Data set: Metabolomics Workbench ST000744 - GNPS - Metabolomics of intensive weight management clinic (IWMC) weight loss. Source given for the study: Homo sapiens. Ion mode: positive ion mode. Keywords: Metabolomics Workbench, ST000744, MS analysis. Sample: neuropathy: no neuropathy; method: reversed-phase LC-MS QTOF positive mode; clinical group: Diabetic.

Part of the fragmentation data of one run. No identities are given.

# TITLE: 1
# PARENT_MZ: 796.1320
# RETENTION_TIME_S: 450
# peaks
132.139	4
184.072	30
612.570	51
613.576	42
655.567	44
736.556	59
737.464	6
737.560	100
794.102	4

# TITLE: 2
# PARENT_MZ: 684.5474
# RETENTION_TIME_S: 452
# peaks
293.218	1
311.247	2
339.289	14
361.272	1
385.274	4
411.311	4
425.319	2
442.213	2
443.222	3
496.268	2
497.279	5
498.261	3
498.279	2
499.283	7
537.485	3
553.338	2
554.324	5
555.334	7
555.357	1
609.380	2
610.392	5
610.414	3
611.401	13
643.286	2
649.524	7
666.459	6
667.464	100
684.555	32

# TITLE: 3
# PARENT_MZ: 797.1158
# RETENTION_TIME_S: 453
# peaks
132.137	14
134.113	3
184.072	100
185.075	6
185.086	3
369.330	3
496.271	3
612.566	5
613.550	14
613.576	7
614.459	3
614.568	28
655.548	4
655.576	4
656.557	23
656.580	4
737.499	9
737.553	43
737.604	6
738.521	11
738.535	4
738.563	16
738.584	19
779.608	6
794.582	10
795.054	3
795.093	3
797.118	4

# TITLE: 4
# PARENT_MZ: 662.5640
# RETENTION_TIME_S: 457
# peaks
177.173	2
203.181	4
260.246	1
270.222	3
287.239	4
288.235	4
289.255	7
339.287	24
340.290	28
340.318	6
341.296	19
361.269	1
362.278	10
363.278	8
495.254	1
495.272	3
495.295	1
525.891	3
551.324	9
551.335	3
551.364	3
607.412	10
627.523	25
644.577	1
644.594	4
645.512	4
645.545	29
662.561	100

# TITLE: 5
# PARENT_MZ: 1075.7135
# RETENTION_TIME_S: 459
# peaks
223.064	1
355.069	2
356.066	6
413.260	2
413.281	4
445.128	1
685.416	14
685.441	42
685.483	2
811.641	1
811.675	2
835.679	4
912.510	5
912.536	4
912.567	10
1015.588	4
1015.635	20
1041.283	3
1075.707	100

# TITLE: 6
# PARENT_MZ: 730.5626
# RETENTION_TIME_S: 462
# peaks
265.256	1
294.319	1
307.300	2
308.292	1
339.289	41
367.311	1
392.293	20
420.321	1
462.293	2
466.330	1
571.539	1
589.555	13
712.563	1
713.529	1
728.260	1
730.573	100

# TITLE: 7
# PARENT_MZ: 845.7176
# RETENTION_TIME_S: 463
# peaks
184.073	15
787.667	100
845.719	22

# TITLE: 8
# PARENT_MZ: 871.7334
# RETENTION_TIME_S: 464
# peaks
184.073	14
813.683	100
871.731	20

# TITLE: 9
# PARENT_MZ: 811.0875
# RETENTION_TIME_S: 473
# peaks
184.073	8
252.268	2
264.267	26
265.273	2
282.276	3
600.599	1
606.626	1
612.606	12
613.600	2
613.617	1
614.632	1
627.586	3
628.609	6
630.615	45
631.619	6
648.628	5
750.574	1
751.574	8
752.590	19
792.667	100
793.674	18

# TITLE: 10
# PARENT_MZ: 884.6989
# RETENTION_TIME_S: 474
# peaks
184.076	9
641.611	2
764.630	2
765.575	4
765.611	5
767.665	1
823.648	2
823.686	1
824.487	1
824.512	1
824.669	65
825.563	1
825.641	5
825.700	1
826.664	100
832.645	1
855.127	1
876.653	1
876.698	1

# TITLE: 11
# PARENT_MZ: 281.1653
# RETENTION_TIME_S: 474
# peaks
57.072	1
93.036	2
121.028	4
122.032	4
123.033	3
149.023	58
150.026	83
151.028	100
205.085	3
206.089	9
207.092	19
281.165	21

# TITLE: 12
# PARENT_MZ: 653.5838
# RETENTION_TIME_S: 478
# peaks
59.063	100
60.065	5
264.267	11
355.317	5
577.576	32
595.595	20
617.597	5
618.545	9
635.612	63
636.390	6

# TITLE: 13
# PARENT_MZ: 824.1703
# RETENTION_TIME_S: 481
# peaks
640.598	40
641.600	49
764.589	58
765.594	100
824.161	4

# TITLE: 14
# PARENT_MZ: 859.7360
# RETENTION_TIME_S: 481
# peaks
184.073	16
783.679	1
801.683	100

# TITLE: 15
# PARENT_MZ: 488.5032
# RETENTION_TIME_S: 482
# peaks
85.100	1
89.059	12
107.072	29
275.258	4
275.272	3
289.267	8
289.280	8
289.291	3
303.289	6
430.366	2
453.339	2
453.372	2
471.467	4
471.489	10
488.506	100

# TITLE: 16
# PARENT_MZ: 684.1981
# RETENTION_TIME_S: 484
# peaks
147.063	2
207.033	4
221.085	5
223.067	1
266.996	3
281.049	2
295.093	1
340.297	1
341.017	11
355.068	10
369.353	2
370.357	1
400.997	2
425.318	1
429.092	21
445.114	1
467.406	1
537.479	1
554.327	1
580.530	1
611.410	1
643.281	1
643.306	2
648.612	1
667.433	1
667.470	3
667.504	2
684.203	100

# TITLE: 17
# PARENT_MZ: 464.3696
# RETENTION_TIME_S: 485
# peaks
74.098	100
149.020	1
279.161	4
341.024	7
343.008	9
383.321	10
413.814	2
429.092	8
434.331	5
447.085	3

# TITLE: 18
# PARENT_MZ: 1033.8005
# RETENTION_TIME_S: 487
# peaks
413.266	25
414.273	2
633.638	1
642.580	17
643.300	2
643.527	95
778.592	2
850.663	3
943.602	1
973.603	3
977.599	1
1003.595	1
1033.808	100

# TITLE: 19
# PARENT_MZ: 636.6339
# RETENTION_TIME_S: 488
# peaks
59.063	6
250.252	10
252.277	1
264.266	23
267.292	1
282.281	4
337.270	6
337.281	1
339.288	12
341.104	2
554.477	2
578.597	1
588.605	1
600.605	6
600.629	1
601.506	5
601.533	12
601.589	4
601.612	4
618.616	88
619.541	5
619.578	4
619.606	1
619.620	3
636.633	100

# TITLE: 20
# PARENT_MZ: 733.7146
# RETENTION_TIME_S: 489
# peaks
59.064	24
59.072	8
71.061	77
88.110	37
184.071	97
184.085	37
185.074	20
185.085	12
313.281	39
579.544	82
616.171	34
628.612	100
675.521	9
716.701	37

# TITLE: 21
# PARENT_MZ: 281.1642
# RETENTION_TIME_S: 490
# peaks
93.038	2
121.027	3
122.032	3
123.035	2
149.022	58
150.026	81
151.028	100
205.084	4
206.087	8
207.091	14
281.166	23

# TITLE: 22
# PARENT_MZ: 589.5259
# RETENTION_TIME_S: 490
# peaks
59.062	14
589.529	100

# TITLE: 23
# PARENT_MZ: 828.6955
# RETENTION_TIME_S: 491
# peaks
184.073	14
185.076	1
264.267	3
618.614	1
630.618	8
632.637	1
648.630	10
666.644	1
810.678	27
815.706	1
817.710	1
818.706	1
826.056	1
828.687	100

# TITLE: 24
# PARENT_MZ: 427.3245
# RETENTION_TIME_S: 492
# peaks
79.057	1
86.098	2
104.106	1
105.026	3
162.945	6
185.114	2
222.014	5
240.037	1
264.267	9
315.257	2
344.980	1
383.165	2
418.317	13
427.327	100

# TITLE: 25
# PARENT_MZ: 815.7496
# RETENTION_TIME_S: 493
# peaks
86.098	3
125.000	7
166.062	2
184.072	100
738.612	2
797.686	24
813.098	12

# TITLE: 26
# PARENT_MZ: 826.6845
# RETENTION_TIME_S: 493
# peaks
184.073	24
392.383	1
643.630	1
654.611	8
768.569	1
778.604	25
779.601	2
797.695	2
815.693	100
816.703	12
826.673	89

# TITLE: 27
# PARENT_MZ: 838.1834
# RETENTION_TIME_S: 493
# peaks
654.610	41
655.616	48
778.605	64
779.608	100
836.009	2
838.178	19

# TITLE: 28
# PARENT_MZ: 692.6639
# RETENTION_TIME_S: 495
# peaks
59.063	6
301.141	21
302.143	13
413.267	41
414.268	63
577.538	1
616.599	2
657.569	1
674.624	1
675.592	1
675.651	3
692.662	100

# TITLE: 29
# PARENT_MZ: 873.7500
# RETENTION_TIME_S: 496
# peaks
184.073	13
814.575	1
815.699	100
873.750	23

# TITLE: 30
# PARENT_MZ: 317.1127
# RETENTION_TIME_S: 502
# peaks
111.046	1
123.120	1
128.951	3
145.101	2
256.949	9
256.970	9
317.117	100

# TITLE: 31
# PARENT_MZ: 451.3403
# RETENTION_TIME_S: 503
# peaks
59.063	100
60.067	40
60.084	11
102.133	15
173.124	24
392.299	15
433.333	8
433.383	8
434.224	8

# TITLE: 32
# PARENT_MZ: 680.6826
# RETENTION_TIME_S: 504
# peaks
59.063	18
264.267	2
383.140	1
439.202	4
495.266	17
551.325	23
604.603	5
607.389	32
661.342	1
662.636	2
663.452	100
678.500	2

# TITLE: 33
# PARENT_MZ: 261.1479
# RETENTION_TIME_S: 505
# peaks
55.056	17
82.999	10
88.115	5
98.976	100
99.974	17
99.984	17
139.999	39
159.026	22
159.043	7
160.038	29
201.061	57

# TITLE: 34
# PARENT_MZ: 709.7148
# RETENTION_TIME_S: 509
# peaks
59.062	1
88.113	20
236.233	1
586.586	1
604.598	12
622.608	6
709.716	100

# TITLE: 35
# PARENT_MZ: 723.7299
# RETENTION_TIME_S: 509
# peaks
59.062	6
88.113	3
101.107	2
102.128	21
236.243	4
370.349	2
370.364	4
432.361	2
495.264	12
495.288	4
551.320	17
604.597	17
604.620	4
605.605	3
606.616	3
607.369	7
607.397	19
608.572	6
622.603	1
622.635	5
663.392	3
663.453	100
663.505	3
664.454	6
705.628	3
706.482	9
706.507	2
723.733	79

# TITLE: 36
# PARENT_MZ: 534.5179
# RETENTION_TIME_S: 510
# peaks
83.087	1
88.116	1
163.077	1
252.270	5
264.269	40
282.272	8
294.277	1
369.028	1
397.050	2
439.134	1
504.521	5
516.491	2
516.518	12
517.334	4
517.360	2
517.416	1
534.522	100

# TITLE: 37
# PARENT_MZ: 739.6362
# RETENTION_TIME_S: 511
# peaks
59.063	3
59.070	1
556.509	4
581.561	3
606.600	1
654.629	3
680.519	3
704.586	3
739.637	100

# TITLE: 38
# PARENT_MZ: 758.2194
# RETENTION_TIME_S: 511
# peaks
147.065	2
184.073	13
207.033	1
221.084	3
266.997	1
281.051	13
295.105	1
326.967	1
341.017	6
355.070	4
415.036	4
429.089	7
503.109	10
756.162	1
758.220	100

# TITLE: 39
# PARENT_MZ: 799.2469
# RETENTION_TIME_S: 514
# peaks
59.060	5
149.025	14
167.035	4
184.072	80
261.143	6
337.276	7
378.365	5
391.286	71
392.274	19
392.295	48
463.379	8
529.177	4
599.491	5
635.619	7
636.587	5
642.989	7
739.472	5
739.581	7
764.640	7
781.676	9
797.110	4
799.247	100

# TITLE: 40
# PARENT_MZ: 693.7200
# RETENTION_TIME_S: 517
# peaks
88.112	18
301.137	16
302.142	24
303.151	10
338.279	6
340.298	3
395.361	4
396.358	8
413.265	36
414.272	71
415.271	45
579.512	6
579.536	36
589.927	3
606.610	3
606.634	6
630.598	5
630.646	3
635.669	3
658.580	20
675.623	3
675.655	7
675.680	3
676.546	5
676.588	8
676.620	4
676.644	11
693.717	100

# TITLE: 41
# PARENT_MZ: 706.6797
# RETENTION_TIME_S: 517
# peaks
59.062	7
333.279	3
339.288	2
367.328	1
385.346	12
407.313	1
629.534	1
630.598	1
630.626	2
653.637	1
671.553	2
671.583	1
688.642	1
688.671	1
689.570	4
689.607	1
689.669	1
706.680	100

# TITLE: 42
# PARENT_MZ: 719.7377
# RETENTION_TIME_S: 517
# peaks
88.113	17
184.070	4
282.277	5
282.289	1
283.285	4
301.139	1
339.283	3
340.294	3
441.280	3
441.312	2
600.616	3
618.606	8
618.648	2
632.645	12
659.598	11
659.625	5
660.609	1
684.606	2
701.517	7
702.561	2
719.732	100

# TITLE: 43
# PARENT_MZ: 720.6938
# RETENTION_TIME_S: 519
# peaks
59.063	5
88.113	1
184.071	1
391.284	1
579.535	17
605.540	1
618.613	1
619.620	2
626.627	1
644.651	1
660.587	1
662.635	1
703.577	1
718.415	1
720.691	100

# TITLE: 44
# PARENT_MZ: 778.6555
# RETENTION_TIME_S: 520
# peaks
116.144	3
193.017	4
221.048	14
237.040	6
296.301	2
431.280	2
461.287	3
461.310	3
473.329	20
479.381	2
489.334	4
491.345	5
579.528	5
658.612	14
660.602	3
660.631	4
713.579	6
718.550	2
718.602	2
725.604	5
725.625	8
731.597	3
743.624	100
760.744	2
760.777	2
761.623	10
761.654	6
778.654	95

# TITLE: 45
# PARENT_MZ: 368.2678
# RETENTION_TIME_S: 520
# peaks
88.114	100
89.116	50
90.121	14
102.090	10
199.958	4
199.975	5
323.311	12
351.184	3
368.264	68

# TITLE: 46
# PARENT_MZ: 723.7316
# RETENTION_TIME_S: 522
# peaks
59.064	1
88.112	19
250.246	1
252.269	1
264.270	2
370.353	1
495.229	1
495.271	1
551.321	4
607.389	5
608.567	2
618.621	11
618.659	1
636.609	2
636.635	3
663.452	19
664.452	2
706.460	1
706.483	1
706.511	3
723.724	100

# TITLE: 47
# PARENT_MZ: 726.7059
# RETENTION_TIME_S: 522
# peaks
59.058	2
59.065	4
88.112	3
89.116	1
308.296	3
310.315	11
339.298	3
357.199	3
371.365	3
414.281	3
453.352	3
543.482	2
611.530	9
620.611	3
622.750	3
667.505	3
685.429	65
690.696	4
691.602	4
708.550	3
709.645	11
726.715	100

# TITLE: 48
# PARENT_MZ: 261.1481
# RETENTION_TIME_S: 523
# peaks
98.975	100
99.978	38
140.003	39
141.004	34
142.038	4
158.999	19
160.000	8
160.035	4
177.072	8
178.093	8
201.068	6
220.095	13
242.975	24
244.146	9
244.172	5

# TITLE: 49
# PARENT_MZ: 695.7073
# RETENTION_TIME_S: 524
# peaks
59.062	2
579.547	1
580.537	100
678.512	1

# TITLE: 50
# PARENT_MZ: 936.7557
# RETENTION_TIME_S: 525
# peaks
274.278	3
658.610	82
809.623	3
851.694	6
854.681	8
876.619	2
876.659	1
878.712	12
878.752	4
883.721	4
901.741	4
936.748	100

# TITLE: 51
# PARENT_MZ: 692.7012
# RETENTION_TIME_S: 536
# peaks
59.063	8
301.139	15
302.144	11
339.289	2
368.375	1
393.338	1
412.943	1
413.268	32
414.268	56
577.516	1
634.648	2
657.572	1
657.595	2
674.645	2
674.674	1
675.398	1
675.546	1
675.584	1
675.650	1
690.489	1
692.700	100
